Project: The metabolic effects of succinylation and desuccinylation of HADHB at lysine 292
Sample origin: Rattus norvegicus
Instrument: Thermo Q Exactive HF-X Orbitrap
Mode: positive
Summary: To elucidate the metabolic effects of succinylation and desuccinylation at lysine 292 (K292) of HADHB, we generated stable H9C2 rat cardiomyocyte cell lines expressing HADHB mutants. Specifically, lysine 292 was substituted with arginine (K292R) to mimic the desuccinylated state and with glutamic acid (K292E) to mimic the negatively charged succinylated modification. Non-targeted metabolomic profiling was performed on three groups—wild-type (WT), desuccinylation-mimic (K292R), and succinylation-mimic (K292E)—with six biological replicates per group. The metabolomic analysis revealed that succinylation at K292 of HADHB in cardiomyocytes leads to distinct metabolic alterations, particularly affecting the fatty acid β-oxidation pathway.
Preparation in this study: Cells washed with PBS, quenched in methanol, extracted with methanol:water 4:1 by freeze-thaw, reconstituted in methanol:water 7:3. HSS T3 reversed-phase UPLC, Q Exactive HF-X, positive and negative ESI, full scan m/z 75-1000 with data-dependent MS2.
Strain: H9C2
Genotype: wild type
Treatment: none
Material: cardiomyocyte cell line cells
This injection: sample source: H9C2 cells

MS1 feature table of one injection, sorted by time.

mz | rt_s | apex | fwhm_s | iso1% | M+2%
127.1118 | 389 | 1.4e6 | 31 | - | -
452.2772 | 390 | 9.0e6 | 7 | 28 | -
676.5398 | 390 | 3.6e6 | 29 | 50 | -
777.5653 | 390 | 3.6e6 | 44 | - | -
201.1641 | 390 | 2.8e6 | 15 | - | -
255.0987 | 390 | 2.8e6 | 5 | - | -
221.1895 | 390 | 2.6e6 | 10 | - | -
175.0758 | 390 | 2.4e6 | 4 | - | -
311.2577 | 390 | 2.2e6 | 9 | - | -
161.0597 | 390 | 2.2e6 | 7 | - | -
95.0608 | 390 | 1.9e6 | 14 | - | -
774.5257 | 390 | 1.6e6 | 14 | - | -
757.6262 | 390 | 1.6e6 | 13 | - | -
175.8897 | 390 | 1.4e6 | 25 | - | -
215.1065 | 391 | 8.3e6 | 5 | - | -
304.2993 | 391 | 7.5e6 | 8 | 25 | -
700.5566 | 391 | 3.1e6 | 20 | - | -
129.1276 | 391 | 2.8e6 | 7 | - | -
452.3133 | 391 | 2.4e6 | 10 | - | -
257.1002 | 391 | 2.3e6 | 5 | - | -
259.1666 | 391 | 2.0e6 | 8 | - | -
78.1760 | 391 | 1.8e6 | 29 | - | -
526.3783 | 391 | 1.6e6 | 9 | - | -
446.3128 | 391 | 1.5e6 | 5 | - | -
373.2961 | 392 | 7.7e6 | 24 | - | -
317.1891 | 392 | 6.9e6 | 6 | - | -
237.1845 | 392 | 6.5e6 | 12 | - | -
244.2270 | 392 | 4.5e6 | 7 | - | -
516.3028 | 392 | 3.6e6 | 7 | - | -
284.2953 | 392 | 3.3e6 | 9 | - | -
795.6112 | 392 | 3.0e6 | 16 | - | -
374.2910 | 392 | 2.0e6 | 11 | - | -
410.2666 | 392 | 2.0e6 | 8 | - | -
370.2227 | 392 | 2.0e6 | 4 | - | -
123.5782 | 392 | 1.8e6 | 7 | - | -
779.5833 | 392 | 1.7e6 | 11 | - | -
278.2474 | 392 | 1.6e6 | 4 | - | -
123.5830 | 392 | 1.6e6 | 4 | - | -
219.1744 | 392 | 7.8e6 | 13 | - | -
233.1387 | 392 | 6.7e6 | 5 | - | -
105.0425 | 392 | 5.5e6 | 67 | - | -
793.5995 | 392 | 5.2e6 | 20 | - | -
233.1527 | 392 | 3.3e6 | 6 | - | -
237.1115 | 392 | 2.2e6 | 6 | - | -
785.6588 | 392 | 1.9e6 | 31 | - | -
119.0901 | 392 | 1.6e6 | 11 | - | -
164.0427 | 392 | 1.3e6 | 5 | - | -
516.3089 | 393 | 3.2e6 | 10 | - | -
190.0496 | 393 | 2.9e6 | 153 | - | -
109.0652 | 393 | 1.4e6 | 18 | - | -
490.3364 | 393 | 1.2e6 | 5 | - | -
385.2731 | 394 | 5.9e6 | 6 | - | -
318.1917 | 394 | 3.4e6 | 6 | - | -
301.1643 | 394 | 2.0e6 | 4 | - | -
365.3393 | 394 | 1.7e6 | 28 | - | -
496.2662 | 394 | 1.3e6 | 5 | - | -
87.1744 | 394 | 1.1e6 | 10 | - | -
748.5220 | 395 | 9.7e6 | 38 | - | -
744.5562 | 395 | 6.9e6 | 14 | - | -
337.2735 | 395 | 1.4e6 | 8 | - | -
175.8972 | 395 | 1.1e6 | 3 | - | -
343.2939 | 395 | 6.5e6 | 4 | - | -
790.6231 | 395 | 4.8e6 | 13 | - | -
437.3212 | 395 | 3.2e6 | 5 | - | -
811.6651 | 395 | 3.2e6 | 11 | - | -
195.1378 | 395 | 2.8e6 | 5 | - | -
359.2914 | 395 | 2.7e6 | 3 | - | -
269.1755 | 395 | 2.1e6 | 5 | - | -
90.3240 | 395 | 1.8e6 | 3 | - | -
219.2040 | 395 | 1.4e6 | 4 | - | -
429.1894 | 395 | 1.2e6 | 4 | - | -
675.5414 | 396 | 6.7e6 | 30 | - | -
803.6338 | 396 | 6.0e6 | 16 | - | -
705.5191 | 396 | 5.1e6 | 16 | - | -
846.6548 | 396 | 4.6e6 | 21 | 42 | -
722.5039 | 396 | 4.6e6 | 40 | - | -
796.5836 | 396 | 4.5e6 | 25 | - | -
572.3348 | 396 | 4.5e6 | 8 | - | -
231.1378 | 396 | 4.1e6 | 5 | - | -
508.3778 | 396 | 3.7e6 | 13 | - | -
271.3191 | 396 | 3.7e6 | 19 | - | -
691.5573 | 396 | 2.8e6 | 16 | - | -
804.5506 | 396 | 2.3e6 | 16 | - | -
84.6192 | 396 | 2.2e6 | 26 | - | -
295.2272 | 396 | 1.7e6 | 13 | - | -
81.5049 | 396 | 1.6e6 | 30 | - | -
78.2851 | 396 | 1.6e6 | 28 | - | -
183.1341 | 396 | 1.5e6 | 10 | - | -
440.2784 | 396 | 1.3e6 | 6 | - | -
439.3221 | 396 | 1.2e6 | 6 | - | -
78.2872 | 396 | 1.1e6 | 22 | - | -
716.5641 | 397 | 9.5e6 | 36 | - | -
80.0500 | 397 | 9.0e6 | 26 | - | -
834.5944 | 397 | 7.6e6 | 40 | 58 | -
731.5453 | 397 | 7.0e6 | 16 | - | -
778.5721 | 397 | 5.7e6 | 40 | - | -
678.5076 | 397 | 5.3e6 | 26 | - | -
745.5933 | 397 | 4.4e6 | 10 | - | -
194.1538 | 397 | 4.1e6 | 4 | - | -
344.2982 | 397 | 4.0e6 | 4 | - | -
84.5107 | 397 | 2.4e6 | 49 | - | -
800.6087 | 397 | 2.2e6 | 9 | - | -
87.3983 | 397 | 2.1e6 | 44 | - | -
145.1013 | 397 | 2.0e6 | 6 | - | -
429.3136 | 397 | 1.8e6 | 11 | - | -
125.5705 | 397 | 1.7e6 | 7 | - | -
84.3954 | 397 | 1.6e6 | 5 | - | -
87.6223 | 397 | 1.3e6 | 19 | - | -
234.1855 | 397 | 1.1e6 | 4 | - | -
78.5050 | 397 | 1.1e6 | 8 | - | -
583.5063 | 397 | 1.0e6 | 5 | - | -
389.3437 | 398 | 9.3e6 | 6 | 26 | -
478.2946 | 398 | 8.5e6 | 8 | 35 | -
386.3273 | 398 | 6.5e6 | 5 | - | -
524.2730 | 398 | 3.8e6 | 4 | - | -
219.1015 | 398 | 2.9e6 | 5 | - | -
209.1532 | 398 | 2.2e6 | 10 | - | -
81.5073 | 398 | 1.4e6 | 11 | - | -
105.3342 | 398 | 1.3e6 | 4 | - | -
717.5912 | 399 | 8.0e6 | 34 | - | -
238.0353 | 399 | 7.0e6 | 4 | - | -
327.2971 | 399 | 6.2e6 | 5 | 33 | -
776.5501 | 399 | 6.0e6 | 43 | - | -
252.1590 | 399 | 4.8e6 | 4 | - | -
84.5074 | 399 | 4.8e6 | 29 | - | -
460.3608 | 399 | 4.1e6 | 5 | - | -
742.5858 | 399 | 3.7e6 | 6 | - | -
874.6903 | 399 | 3.3e6 | 4 | - | -
566.3206 | 399 | 3.2e6 | 8 | - | -
939.6364 | 399 | 2.2e6 | 4 | - | -
814.6897 | 399 | 2.2e6 | 11 | - | -
790.5515 | 399 | 2.1e6 | 7 | - | -
480.3447 | 399 | 2.0e6 | 7 | - | -
105.0869 | 399 | 1.9e6 | 4 | - | -
416.3174 | 399 | 1.8e6 | 4 | - | -
190.1414 | 399 | 1.8e6 | 26 | - | -
130.0820 | 399 | 1.6e6 | 4 | - | -
161.1323 | 399 | 1.6e6 | 13 | - | -
86.9505 | 399 | 1.5e6 | 25 | - | -
87.4011 | 399 | 1.4e6 | 37 | - | -
97.4092 | 399 | 1.4e6 | 4 | - | -
780.5500 | 399 | 6.5e6 | 48 | 56 | -
793.5949 | 399 | 6.0e6 | 10 | - | -
461.3685 | 399 | 5.4e6 | 6 | 45 | -
718.5312 | 399 | 5.2e6 | 37 | - | -
147.0804 | 399 | 3.9e6 | 6 | - | -
437.3452 | 399 | 3.7e6 | 4 | - | -
78.1733 | 399 | 2.9e6 | 35 | - | -
312.3254 | 399 | 2.7e6 | 13 | - | -
181.1222 | 399 | 2.7e6 | 4 | - | -
270.2787 | 399 | 2.7e6 | 28 | - | -
547.3519 | 399 | 2.6e6 | 3 | - | -
84.2838 | 399 | 2.3e6 | 41 | - | -
418.3281 | 399 | 2.0e6 | 4 | - | -
478.3281 | 399 | 1.9e6 | 7 | - | -
743.5758 | 399 | 1.7e6 | 10 | - | -
286.2745 | 399 | 1.7e6 | 4 | - | -
127.1232 | 399 | 1.7e6 | 26 | - | -
692.5736 | 399 | 1.7e6 | 10 | - | -
81.6172 | 399 | 1.6e6 | 17 | - | -
97.2978 | 399 | 1.6e6 | 4 | - | -
130.0867 | 399 | 1.5e6 | 5 | - | -
109.5857 | 399 | 1.5e6 | 5 | - | -
79.9903 | 399 | 1.4e6 | 14 | - | -
719.5247 | 399 | 1.3e6 | 4 | - | -
125.5749 | 399 | 1.3e6 | 7 | - | -
78.3973 | 399 | 1.0e6 | 13 | - | -
704.5244 | 400 | 9.7e6 | 23 | 48 | -
794.6057 | 400 | 9.6e6 | 11 | - | -
744.5889 | 400 | 9.3e6 | 29 | - | -
763.6120 | 400 | 9.0e6 | 10 | - | -
387.2900 | 400 | 7.1e6 | 7 | - | -
780.5436 | 400 | 6.8e6 | 20 | 54 | -
836.6155 | 400 | 5.6e6 | 28 | 56 | 26
374.3633 | 400 | 5.0e6 | 7 | - | -
273.1697 | 400 | 3.7e6 | 4 | - | -
81.3930 | 400 | 3.6e6 | 22 | - | -
707.5958 | 400 | 3.3e6 | 32 | - | -
326.2918 | 400 | 3.2e6 | 5 | - | -
510.3909 | 400 | 3.0e6 | 12 | - | -
723.5193 | 400 | 2.9e6 | 25 | - | -
290.1959 | 400 | 2.5e6 | 7 | - | -
692.5149 | 400 | 2.5e6 | 29 | - | -
105.0825 | 400 | 2.2e6 | 5 | - | -
159.1168 | 400 | 2.0e6 | 8 | - | -
136.0816 | 400 | 1.9e6 | 4 | - | -
84.6219 | 400 | 1.7e6 | 27 | - | -
322.0781 | 400 | 1.6e6 | 4 | - | -
90.0651 | 400 | 1.2e6 | 17 | - | -
689.5617 | 401 | 9.3e6 | 38 | - | -
297.0821 | 401 | 8.3e6 | 5 | - | -
690.5552 | 401 | 7.5e6 | 31 | - | -
803.6219 | 401 | 7.4e6 | 7 | - | -
748.5921 | 401 | 7.1e6 | 25 | - | -
773.5864 | 401 | 5.4e6 | 25 | - | -
736.5757 | 401 | 5.2e6 | 28 | - | -
775.6061 | 401 | 5.2e6 | 36 | - | -
228.2684 | 401 | 4.6e6 | 10 | - | -
818.5978 | 401 | 2.9e6 | 10 | - | -
692.5639 | 401 | 2.8e6 | 25 | - | -
436.2818 | 401 | 2.6e6 | 6 | - | -
113.0601 | 401 | 2.0e6 | 4 | - | -
127.1118 | 401 | 1.9e6 | 4 | - | -
438.3140 | 401 | 1.7e6 | 6 | - | -
302.2145 | 401 | 1.5e6 | 4 | - | -
78.5028 | 401 | 1.5e6 | 28 | - | -
190.1502 | 401 | 1.4e6 | 16 | - | -
183.1421 | 401 | 1.2e6 | 6 | - | -
253.1617 | 401 | 8.6e6 | 7 | 13 | -
807.5725 | 401 | 7.2e6 | 24 | - | -
749.5274 | 401 | 5.9e6 | 32 | - | -
189.1640 | 401 | 4.1e6 | 4 | - | -
133.1015 | 401 | 3.6e6 | 7 | - | -
385.3426 | 401 | 3.3e6 | 4 | - | -
424.3420 | 401 | 2.6e6 | 6 | - | -
161.0960 | 401 | 2.6e6 | 7 | - | -
764.5570 | 402 | 4.6e6 | 19 | - | -
199.1480 | 402 | 3.6e6 | 4 | - | -
241.2269 | 402 | 3.2e6 | 3 | - | -
147.1173 | 402 | 2.4e6 | 3 | - | -
352.3065 | 402 | 2.3e6 | 37 | - | -
84.2867 | 402 | 2.1e6 | 37 | - | -
149.0962 | 402 | 2.0e6 | 7 | - | -
175.1118 | 402 | 2.0e6 | 4 | - | -
124.9999 | 402 | 1.5e6 | 13 | - | -
424.2824 | 403 | 4.4e6 | 5 | - | -
313.2745 | 403 | 3.4e6 | 7 | - | -
280.2638 | 403 | 2.6e6 | 5 | - | -
175.1483 | 403 | 2.1e6 | 4 | - | -
466.2933 | 403 | 2.0e6 | 7 | - | -
84.3981 | 403 | 1.1e6 | 4 | - | -
251.2009 | 403 | 1.1e6 | 4 | - | -
253.1805 | 404 | 7.4e6 | 4 | - | -
719.5865 | 404 | 6.4e6 | 6 | - | -
763.5362 | 404 | 4.3e6 | 4 | - | -
412.3428 | 404 | 4.1e6 | 4 | - | -
339.3376 | 404 | 3.4e6 | 10 | - | -
197.1175 | 404 | 2.8e6 | 4 | - | -
87.5098 | 404 | 1.6e6 | 22 | - | -
277.2359 | 404 | 4.3e6 | 4 | - | -
558.4323 | 404 | 3.0e6 | 11 | - | -
755.5374 | 404 | 3.0e6 | 13 | - | -
177.1270 | 404 | 2.4e6 | 4 | - | -
371.1006 | 404 | 2.3e6 | 17 | - | -
391.3139 | 404 | 1.8e6 | 4 | - | -
661.4847 | 404 | 1.3e6 | 5 | - | -
338.2898 | 405 | 7.1e6 | 4 | - | -
321.2633 | 405 | 6.9e6 | 2 | - | -
549.5166 | 405 | 3.9e6 | 4 | - | -
294.2642 | 405 | 3.0e6 | 4 | - | -
249.1848 | 405 | 2.4e6 | 4 | - | -
656.5269 | 406 | 7.2e6 | 15 | 47 | -
382.3160 | 406 | 5.9e6 | 4 | - | -
255.2321 | 406 | 5.5e6 | 5 | - | -
548.5108 | 406 | 5.1e6 | 5 | - | -
547.5032 | 406 | 4.0e6 | 4 | - | -
426.3434 | 406 | 3.6e6 | 4 | - | -
790.6231 | 406 | 3.6e6 | 27 | - | -
514.3939 | 406 | 3.4e6 | 3 | - | -
237.2213 | 406 | 2.8e6 | 5 | - | -
470.3661 | 406 | 2.8e6 | 4 | - | -
522.5040 | 406 | 2.8e6 | 4 | - | -
286.3108 | 406 | 2.5e6 | 10 | - | -
702.5559 | 407 | 6.5e6 | 19 | - | -
928.8768 | 407 | 5.2e6 | 3 | - | -
407.3856 | 407 | 3.1e6 | 37 | - | -
927.8747 | 407 | 2.6e6 | 3 | - | -
131.6286 | 407 | 2.3e6 | 3 | - | -
101.0928 | 407 | 5.0e6 | 10 | - | -
356.3523 | 407 | 3.3e6 | 10 | - | -
294.1703 | 407 | 3.2e6 | 5 | - | -
405.5052 | 407 | 2.9e6 | 6 | - | -
205.1223 | 407 | 2.2e6 | 6 | - | -
401.2361 | 407 | 2.0e6 | 11 | - | -
101.0884 | 408 | 7.5e6 | 10 | - | -
425.3437 | 408 | 5.2e6 | 10 | - | -
163.0753 | 408 | 4.0e6 | 4 | - | -
770.5840 | 408 | 3.4e6 | 4 | - | -
898.6963 | 409 | 9.7e6 | 4 | 60 | -
518.3238 | 409 | 9.6e6 | 6 | 49 | -
504.3059 | 409 | 7.1e6 | 10 | - | -
124.0818 | 409 | 3.1e6 | 7 | - | -
166.0861 | 409 | 1.8e6 | 6 | - | -
267.1718 | 410 | 3.8e6 | 3 | - | -
149.0961 | 410 | 5.3e6 | 4 | - | -
339.2906 | 410 | 4.3e6 | 6 | - | -
219.1376 | 411 | 4.3e6 | 3 | - | -
84.6192 | 411 | 1.7e6 | 19 | - | -
128.1433 | 411 | 1.3e6 | 20 | - | -
271.2265 | 412 | 7.2e6 | 5 | - | -
302.2155 | 412 | 6.0e6 | 7 | - | -
717.5897 | 412 | 5.7e6 | 17 | - | -
675.5481 | 412 | 3.8e6 | 7 | - | -
252.0514 | 412 | 2.8e6 | 4 | - | -
360.2979 | 412 | 1.5e6 | 4 | - | -
86.9505 | 412 | 1.1e6 | 16 | - | -
346.2211 | 413 | 6.2e6 | 4 | - | -
433.1776 | 413 | 5.7e6 | 4 | - | -
744.5562 | 413 | 5.0e6 | 11 | - | -
832.5778 | 413 | 4.2e6 | 19 | - | -
721.5494 | 413 | 3.3e6 | 10 | - | -
770.5725 | 413 | 3.1e6 | 10 | - | -
804.5504 | 413 | 2.7e6 | 17 | - | -
159.1167 | 413 | 2.6e6 | 5 | - | -
300.2890 | 413 | 2.3e6 | 7 | - | -
837.6164 | 413 | 2.2e6 | 19 | - | -
91.0547 | 413 | 1.9e6 | 7 | - | -
785.6589 | 413 | 1.9e6 | 13 | - | -
434.3384 | 413 | 1.8e6 | 5 | - | -
336.2530 | 413 | 1.8e6 | 3 | - | -
119.0857 | 413 | 1.6e6 | 6 | - | -
761.5027 | 413 | 1.6e6 | 9 | - | -
81.5049 | 413 | 1.5e6 | 16 | - | -
312.3621 | 413 | 1.3e6 | 6 | - | -
769.5977 | 413 | 4.6e6 | 6 | - | -
201.1641 | 413 | 3.2e6 | 5 | - | -
362.3078 | 413 | 3.1e6 | 7 | - | -
749.5979 | 413 | 1.5e6 | 7 | - | -
204.1382 | 414 | 8.3e6 | 4 | 19 | -
617.4591 | 414 | 2.8e6 | 6 | - | -
123.0554 | 414 | 1.6e6 | 7 | - | -
786.5106 | 414 | 1.4e6 | 16 | - | -
118.0652 | 414 | 1.4e6 | 7 | - | -
78.1758 | 414 | 1.3e6 | 18 | - | -
183.1341 | 414 | 1.2e6 | 16 | - | -
87.0446 | 414 | 1.2e6 | 4 | - | -
221.1170 | 415 | 8.3e6 | 4 | - | -
793.5977 | 415 | 4.7e6 | 14 | - | -
203.1066 | 415 | 2.6e6 | 3 | - | -
457.2775 | 415 | 2.2e6 | 3 | - | -
691.5476 | 415 | 2.1e6 | 17 | - | -
692.5150 | 415 | 1.9e6 | 10 | - | -
203.1797 | 415 | 1.6e6 | 5 | - | -
719.5169 | 416 | 9.7e6 | 7 | - | -
294.2062 | 416 | 9.2e6 | 3 | 22 | -
720.5318 | 416 | 7.7e6 | 6 | - | -
530.3223 | 416 | 7.2e6 | 8 | - | -
704.5144 | 416 | 6.3e6 | 10 | - | -
613.5085 | 416 | 3.9e6 | 18 | - | -
460.2804 | 416 | 2.6e6 | 4 | - | -
258.2427 | 416 | 2.3e6 | 5 | - | -
572.3728 | 416 | 1.9e6 | 5 | - | -
130.5855 | 416 | 1.7e6 | 4 | - | -
697.5406 | 416 | 1.7e6 | 7 | - | -
650.4476 | 416 | 1.4e6 | 3 | - | -
280.1626 | 416 | 1.1e6 | 4 | - | -
124.0867 | 416 | 3.5e6 | 5 | - | -
770.5955 | 416 | 3.2e6 | 13 | - | -
190.0497 | 416 | 2.3e6 | 6 | - | -
332.3316 | 416 | 2.0e6 | 18 | - | -
441.3210 | 416 | 1.8e6 | 5 | - | -
440.3121 | 417 | 7.8e6 | 3 | - | -
163.0751 | 417 | 4.1e6 | 4 | - | -
312.3255 | 417 | 3.8e6 | 8 | - | -
813.6802 | 417 | 3.0e6 | 12 | - | -
518.3682 | 417 | 2.2e6 | 8 | - | -
239.1058 | 417 | 2.0e6 | 11 | - | -
562.3915 | 417 | 2.0e6 | 4 | - | -
345.2211 | 418 | 6.9e6 | 4 | - | -
660.4905 | 418 | 4.0e6 | 4 | - | -
735.5014 | 418 | 2.6e6 | 16 | - | -
846.6541 | 418 | 1.9e6 | 7 | - | -
326.3425 | 418 | 1.9e6 | 5 | - | -
761.6720 | 418 | 1.4e6 | 16 | - | -
79.3955 | 418 | 1.4e6 | 14 | - | -
533.3630 | 419 | 8.1e6 | 4 | 36 | -
505.3111 | 419 | 6.5e6 | 5 | 44 | -
151.0968 | 419 | 5.7e6 | 4 | - | -
549.3391 | 419 | 4.1e6 | 4 | - | -
264.2530 | 419 | 2.6e6 | 3 | - | -
269.2087 | 419 | 2.6e6 | 4 | - | -
113.0601 | 419 | 2.4e6 | 7 | - | -
814.6273 | 419 | 2.1e6 | 16 | - | -
593.3664 | 419 | 1.9e6 | 5 | - | -
336.3076 | 419 | 1.6e6 | 5 | - | -
121.0934 | 419 | 1.4e6 | 4 | - | -
467.3580 | 419 | 8.5e6 | 5 | - | -
373.2357 | 419 | 8.1e6 | 4 | - | -
417.2594 | 419 | 7.2e6 | 4 | - | -
461.2874 | 419 | 6.4e6 | 4 | 48 | -
329.2095 | 419 | 4.1e6 | 4 | - | -
728.5174 | 419 | 2.5e6 | 14 | - | -
133.0858 | 419 | 2.3e6 | 3 | - | -
83.8182 | 419 | 1.5e6 | 3 | - | -
136.0215 | 419 | 1.3e6 | 7 | - | -
99.0844 | 419 | 1.3e6 | 3 | - | -
380.3367 | 420 | 5.9e6 | 4 | - | -
195.1228 | 420 | 3.4e6 | 4 | - | -
705.5293 | 420 | 2.6e6 | 10 | - | -
468.3902 | 420 | 2.5e6 | 4 | - | -
99.0808 | 420 | 1.8e6 | 3 | - | -
81.3961 | 420 | 1.6e6 | 16 | - | -
110.0873 | 420 | 1.5e6 | 3 | - | -
84.6219 | 420 | 1.4e6 | 18 | - | -
768.5903 | 421 | 9.5e6 | 11 | - | -
720.5403 | 421 | 7.5e6 | 7 | - | -
763.6028 | 421 | 6.7e6 | 10 | - | -
424.3618 | 421 | 4.4e6 | 4 | - | -
78.5028 | 421 | 1.3e6 | 17 | - | -
79.3978 | 421 | 1.1e6 | 10 | - | -
